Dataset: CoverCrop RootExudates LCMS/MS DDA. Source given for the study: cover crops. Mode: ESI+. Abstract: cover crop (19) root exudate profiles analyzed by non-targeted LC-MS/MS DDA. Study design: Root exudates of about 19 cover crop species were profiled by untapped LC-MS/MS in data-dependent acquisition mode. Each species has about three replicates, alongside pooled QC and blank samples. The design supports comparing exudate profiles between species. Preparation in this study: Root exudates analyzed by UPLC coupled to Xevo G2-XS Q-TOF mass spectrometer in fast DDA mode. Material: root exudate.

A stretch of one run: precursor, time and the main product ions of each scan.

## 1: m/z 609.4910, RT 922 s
m/z (Th),abundance
180.0190,90
310.3057,80
353.3569,100
355.0654,60
463.2000,80
569.4064,63
569.4519,87

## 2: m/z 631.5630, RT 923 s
m/z (Th),abundance
193.0990,100
275.1040,33
342.9727,21
415.2496,19
462.1106,20
591.3762,21
610.4070,20

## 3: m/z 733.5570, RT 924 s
m/z (Th),abundance
261.0878,65
268.1418,54
311.1590,100
330.1310,49
386.2385,100
394.9795,62
495.1972,49
505.3484,57
545.4257,57
596.9714,57
606.3798,62

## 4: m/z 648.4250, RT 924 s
m/z (Th),abundance
153.0500,4
162.1026,11
267.0507,4
318.0869,3
342.0874,4
465.7743,3
519.3079,3
597.6765,3
607.1893,4
619.3512,5
620.4229,4
621.3807,4
648.4318,100

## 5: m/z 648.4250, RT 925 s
m/z (Th),abundance
219.8023,47
297.8966,47
333.1907,56
407.1546,84
417.8356,47
436.2491,100
549.8431,44

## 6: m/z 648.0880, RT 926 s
m/z (Th),abundance
205.1072,68
223.8955,97
376.1299,90
459.3116,65
491.2766,100
557.3036,61
584.9200,77
601.5612,90
607.3789,65
621.9166,77

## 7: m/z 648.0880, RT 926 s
m/z (Th),abundance
123.9453,60
229.8131,41
237.2190,36
259.0960,33
309.0990,100
357.1871,36
367.0724,31
367.3679,50
403.0406,31
404.9680,31
408.7508,34
409.1703,47
444.2261,41
563.1553,31
582.4883,57
621.3511,31

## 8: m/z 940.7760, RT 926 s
m/z (Th),abundance
189.0567,67
215.1458,61
306.0165,47
381.1883,51
395.2164,41
615.9473,41
769.9762,55
876.6843,100
900.9368,49

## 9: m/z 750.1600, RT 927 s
m/z (Th),abundance
74.1001,51
279.1107,34
455.9596,40
489.0721,77
494.7155,36
531.3033,62
608.3755,47
615.7338,100
667.1238,51
677.3956,60
691.4951,34
705.4469,87
736.1702,41

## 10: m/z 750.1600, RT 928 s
m/z (Th),abundance
205.0501,4
334.8721,5
381.2298,3
416.2501,3
461.0330,3
552.6791,4
554.8612,5
663.4523,3
680.3214,4
696.0801,3
750.1702,100

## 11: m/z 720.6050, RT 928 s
m/z (Th),abundance
174.9714,4
233.1759,4
431.2801,5
460.3177,5
482.9716,4
509.2486,4
533.3488,4
659.5243,4
675.4131,4
675.5591,6
678.4458,4
720.6147,100

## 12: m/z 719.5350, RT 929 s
m/z (Th),abundance
139.9180,12
283.2586,14
360.3196,12
441.3288,17
493.1374,18
524.1828,12
574.4745,14
590.4481,21
674.4310,13
697.1265,27
719.5414,100

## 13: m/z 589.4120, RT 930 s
m/z (Th),abundance
292.0818,61
311.0742,100
353.0116,58
358.9784,68
373.9933,58
389.1853,61
548.3832,58
549.9472,71

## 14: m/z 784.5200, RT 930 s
m/z (Th),abundance
318.9299,7
346.1212,4
580.2089,5
589.1957,5
607.3799,13
744.6235,4
761.8232,10
769.3688,11
784.5176,100

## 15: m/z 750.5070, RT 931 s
m/z (Th),abundance
88.0779,10
117.0925,5
399.1861,7
425.3327,5
432.2498,5
433.1315,4
608.4037,4
663.4561,9
664.4539,11
668.4721,5
735.2541,5
736.4918,8
736.6628,5
750.4977,100

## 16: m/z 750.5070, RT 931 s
m/z (Th),abundance
248.8625,4
252.8949,2
273.1447,3
327.9982,3
385.0612,3
494.2354,3
551.3456,4
607.3883,5
607.4126,9
642.5822,2
659.9188,9
663.4540,17
664.4564,3
664.4886,3
669.4625,3
750.5015,100

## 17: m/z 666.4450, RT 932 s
m/z (Th),abundance
411.2559,16
453.1896,24
465.0858,25
496.2751,18
496.2916,32
514.9489,16
551.3116,17
553.3210,19
554.3311,24
554.3557,35
602.1088,22
609.4003,17
610.3803,17
610.4024,59
610.4155,19
629.0778,19
648.6587,18
666.4410,100

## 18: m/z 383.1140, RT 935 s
m/z (Th),abundance
137.0567,6
140.9892,6
151.0558,5
151.0784,6
174.0075,5
177.0860,6
192.1135,8
247.0541,6
250.1239,5
257.1752,5
263.1675,8
301.1783,6
309.0657,12
327.0776,100
327.0955,22
328.0798,6

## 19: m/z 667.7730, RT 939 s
m/z (Th),abundance
107.9682,33
298.2726,44
321.1220,33
341.0191,33
534.3150,39
536.3557,61
554.3335,57
597.3271,43
626.9882,37
632.6181,100
655.2277,35

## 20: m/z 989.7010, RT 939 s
m/z (Th),abundance
83.0889,56
221.0284,24
236.0492,25
478.0094,29
521.3589,22
620.0069,24
686.4326,22
707.3417,30
710.8997,24
862.5602,32
869.5136,21
927.3707,21
971.7295,22
975.5862,22
989.7143,100

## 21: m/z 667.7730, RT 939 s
m/z (Th),abundance
81.0689,6
130.0392,5
230.2116,6
307.0851,5
371.0014,6
412.3775,5
448.0973,5
562.9773,4
621.2759,6
650.6060,15
650.6241,8
651.6313,4
666.2593,8
667.7783,100

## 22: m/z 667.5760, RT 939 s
m/z (Th),abundance
260.9447,64
366.1239,61
409.1682,82
560.5241,61
566.0999,58
584.3597,100
584.9664,67
609.5553,94
620.4949,79
633.4069,61
650.6139,85
667.5723,82

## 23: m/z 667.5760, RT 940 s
m/z (Th),abundance
205.1043,17
213.1805,100
233.0755,15
245.2218,18
278.9123,19
378.9729,14
429.0888,14
490.3260,15
501.2807,15
560.8566,18
571.4721,15
586.5861,14
600.9796,14
603.5655,15
623.3459,15
650.6248,34
664.9069,15

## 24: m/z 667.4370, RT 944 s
m/z (Th),abundance
217.0848,53
226.0743,71
325.0449,100
325.9171,62
329.0377,59
335.8814,68
348.1861,68
366.3774,56
367.1249,82
545.3897,68
618.4507,53
623.5463,76
626.1918,76
650.6031,59
663.0627,65
663.2248,85

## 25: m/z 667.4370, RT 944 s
m/z (Th),abundance
248.2681,25
253.0242,26
293.1367,25
457.9559,17
467.1179,19
481.2586,19
580.9457,21
642.5725,100
648.2371,19
650.6169,18

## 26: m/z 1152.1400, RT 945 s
m/z (Th),abundance
587.4972,4
587.5449,100
587.5729,25
588.5417,31
588.5596,13
589.5692,7
842.2354,3
948.8666,2
949.2478,4
971.0548,2
994.0077,2
1046.9446,3
1112.9709,2

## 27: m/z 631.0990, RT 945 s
m/z (Th),abundance
173.1374,44
277.9296,33
363.3316,36
569.3615,40
586.3092,36
589.5789,35
604.3088,100

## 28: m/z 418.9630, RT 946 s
m/z (Th),abundance
123.9371,6
126.9724,7
149.0254,15
233.1059,5
269.0636,8
377.2716,5
383.3654,7
384.9551,5
386.9265,6
400.9845,100
401.0132,7
401.9831,84
402.9767,5
408.6675,10

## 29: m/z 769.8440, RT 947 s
m/z (Th),abundance
147.0477,4
400.3338,4
413.9035,4
468.3612,5
596.3392,4
610.3143,4
686.4628,5
742.4908,4
769.8517,100

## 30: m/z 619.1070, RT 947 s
m/z (Th),abundance
255.2250,100
269.2459,53
282.2480,45
506.7212,37
536.9750,51
580.4943,37
591.3782,39

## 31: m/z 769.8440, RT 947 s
m/z (Th),abundance
243.9606,12
280.9712,11
328.9799,17
436.9858,14
439.0926,18
489.3877,15
588.7938,11
695.6966,13
743.5376,12
765.0544,12
769.8350,100

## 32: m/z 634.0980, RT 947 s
m/z (Th),abundance
163.1438,27
177.1189,28
303.1921,49
364.9584,27
385.1859,33
390.4031,30
518.2733,56
562.4020,33
606.3439,31
634.0937,100

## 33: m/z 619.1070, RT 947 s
m/z (Th),abundance
301.0867,100
316.1918,100

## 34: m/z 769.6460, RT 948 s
m/z (Th),abundance
261.0628,68
263.0899,56
288.2125,53
397.2491,71
447.2378,65
459.3383,100
467.4260,59
506.0236,74
515.1533,74
545.3422,68

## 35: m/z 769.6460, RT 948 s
m/z (Th),abundance
312.2603,90
503.6634,100
611.6453,100

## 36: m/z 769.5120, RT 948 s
m/z (Th),abundance
99.0856,14
217.0816,7
367.1161,7
522.2480,6
535.2961,7
678.9215,6
700.8713,6
711.4585,5
742.8938,7
751.7531,6
769.5120,100

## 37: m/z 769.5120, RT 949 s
m/z (Th),abundance
175.0138,42
281.0430,52
297.1096,37
384.9312,54
533.4095,100
567.5519,44
642.1555,46
646.9357,46

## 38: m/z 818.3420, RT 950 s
m/z (Th),abundance
192.9408,49
356.0625,34
495.2315,36
563.0650,31
567.3713,86
657.4698,100
705.4733,42
751.1130,49
773.5882,86
778.0049,34
791.2287,61
798.7567,34

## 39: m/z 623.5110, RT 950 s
m/z (Th),abundance
284.2787,32
424.3398,28
441.1677,20
584.0499,23
588.4371,22
605.3297,18
605.6030,21
623.5049,100

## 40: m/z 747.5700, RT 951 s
m/z (Th),abundance
197.0847,7
348.9649,5
351.0551,6
355.0193,5
413.1089,4
417.2642,6
505.3368,5
526.3520,5
551.3147,6
591.3303,4
663.4582,5
666.9485,5
714.8035,5
726.9778,5
747.5785,100

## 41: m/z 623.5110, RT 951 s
m/z (Th),abundance
322.1851,70
360.3310,74
392.8777,81
402.9670,100

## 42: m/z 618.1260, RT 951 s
m/z (Th),abundance
260.9141,54
283.2676,98
322.9868,69
358.0741,42
432.2765,44
459.7565,56
501.2720,44
537.3415,100
578.4329,77
583.3979,54

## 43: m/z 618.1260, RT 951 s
m/z (Th),abundance
98.9843,5
104.1031,5
215.9594,5
223.0784,4
242.9253,5
255.2352,6
283.2686,7
284.2664,4
390.0660,5
418.9960,7
526.2963,4
618.1285,100

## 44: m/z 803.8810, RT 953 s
m/z (Th),abundance
363.2153,38
440.7468,36
658.9714,23
663.7499,100
766.5423,26
788.4974,36

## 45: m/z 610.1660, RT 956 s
m/z (Th),abundance
147.0659,3
147.0714,4
221.0867,29
262.9933,2
267.0093,4
268.0053,5
281.0544,14
282.0585,2
339.0336,2
355.0714,100
356.0704,14
356.0878,4
357.0666,3
400.8997,3
400.9781,6
402.0009,2
415.0330,6
416.0424,4
490.0676,5

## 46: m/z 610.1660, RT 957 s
m/z (Th),abundance
73.0492,3
147.0725,3
221.0829,16
221.0937,19
266.9992,7
281.0510,12
282.0505,3
355.0690,100
356.0625,10
356.0766,13
357.0685,2
400.9792,3
401.9874,4
415.0352,10
489.0703,3

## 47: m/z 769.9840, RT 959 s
m/z (Th),abundance
113.1356,36
226.9493,46
370.9200,36
382.8693,100
401.8807,48
431.8746,33
447.2865,46
558.1342,33
639.1229,30
686.4504,33
769.9820,36

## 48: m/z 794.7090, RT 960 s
m/z (Th),abundance
186.1245,6
259.0929,4
405.0188,5
499.0051,8
637.9442,4
683.5060,6
767.0732,5
790.4111,4
794.7115,100

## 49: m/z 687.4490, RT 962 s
m/z (Th),abundance
115.0731,37
189.0491,32
347.1448,30
440.1039,33
473.3348,100
497.4697,30
522.5372,32
541.3734,33
551.8743,32
630.4796,32
687.4426,82

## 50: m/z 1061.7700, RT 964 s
m/z (Th),abundance
209.1128,43
360.0320,48
562.9557,69
730.1648,69
784.6591,57
817.5883,43
863.2593,43
908.9288,67
1021.9717,50
1042.3936,57
1045.9224,100

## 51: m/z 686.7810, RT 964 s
m/z (Th),abundance
356.0502,100
503.2944,55
599.3837,73

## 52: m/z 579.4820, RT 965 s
m/z (Th),abundance
189.0519,69
247.1299,75
274.0322,56
328.3456,100
351.1581,62
380.0427,56
440.9714,62

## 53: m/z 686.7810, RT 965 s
m/z (Th),abundance
107.9655,38
167.0656,40
261.1029,51
295.9693,49
414.9831,43
493.3218,100

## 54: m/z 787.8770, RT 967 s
m/z (Th),abundance
311.3286,34
371.2456,30
386.0836,46
417.0410,27
459.2996,32
468.7971,32
539.4532,100
637.5025,27
706.9959,46
716.2256,53
719.4523,28
720.9204,24
732.4714,26
767.1798,27
773.1379,41

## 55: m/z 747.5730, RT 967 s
m/z (Th),abundance
136.9700,7
222.1150,7
357.3161,10
398.4756,5
428.3510,7
529.3535,7
597.3522,7
719.4836,10
747.5742,100

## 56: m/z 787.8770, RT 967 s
m/z (Th),abundance
207.1329,88
285.0270,45
385.1707,43
389.2489,64
398.7802,60
449.9337,86
459.2574,50
533.0600,55
703.9484,48
704.2100,50
719.9319,43
737.5126,86
743.4895,43
750.4542,100

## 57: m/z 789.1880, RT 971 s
m/z (Th),abundance
188.8635,4
264.0316,4
275.1575,5
494.0653,4
503.3221,5
505.3572,5
547.4074,4
603.4003,4
646.9886,4
692.6999,21
692.9620,4
760.8251,4
789.1956,100

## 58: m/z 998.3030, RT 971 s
m/z (Th),abundance
223.0560,12
253.1463,7
281.0719,6
341.0227,7
355.0724,20
355.0935,7
356.0909,6
371.1054,100
372.1013,17
429.0839,16
429.1056,39
430.0889,12
431.0801,7
445.1118,29
445.1338,6
446.1278,16
503.0894,15
503.1067,15
504.1042,17
519.1435,19
578.1248,9
834.6544,15

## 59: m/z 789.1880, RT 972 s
m/z (Th),abundance
329.0986,54
387.3128,68
448.9131,57
563.0731,100
610.0536,68
619.4575,51
703.5259,57

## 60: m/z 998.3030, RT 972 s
m/z (Th),abundance
175.0443,29
221.0249,7
223.0622,7
281.0467,17
281.0579,12
282.0571,16
291.9241,8
355.0774,54
356.0487,8
356.0683,15
371.1025,100
372.1002,18
429.0887,24
445.1274,38
445.1446,15
446.1271,12
463.1519,10
503.1183,10
504.1064,14
594.1608,8
951.2774,8
964.2825,9

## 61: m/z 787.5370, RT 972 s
m/z (Th),abundance
329.1959,68
462.2742,76
545.3822,53
651.8793,53
672.4352,100

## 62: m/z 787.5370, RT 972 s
m/z (Th),abundance
101.0950,49
124.0796,45
233.1839,61
277.0827,100
283.2956,76
366.8597,41
415.0686,35
447.2997,47
467.3016,41
475.3397,47
503.2864,43
527.0777,45
572.0770,39
679.8921,39
745.8048,53

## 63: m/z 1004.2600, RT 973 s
m/z (Th),abundance
230.1416,4
332.9296,4
349.2229,5
485.6834,6
674.0746,7
727.5953,5
838.2052,6
867.3083,6
887.9291,11
919.0470,5
963.9196,6
977.5916,5
1001.3312,7
1004.2637,100
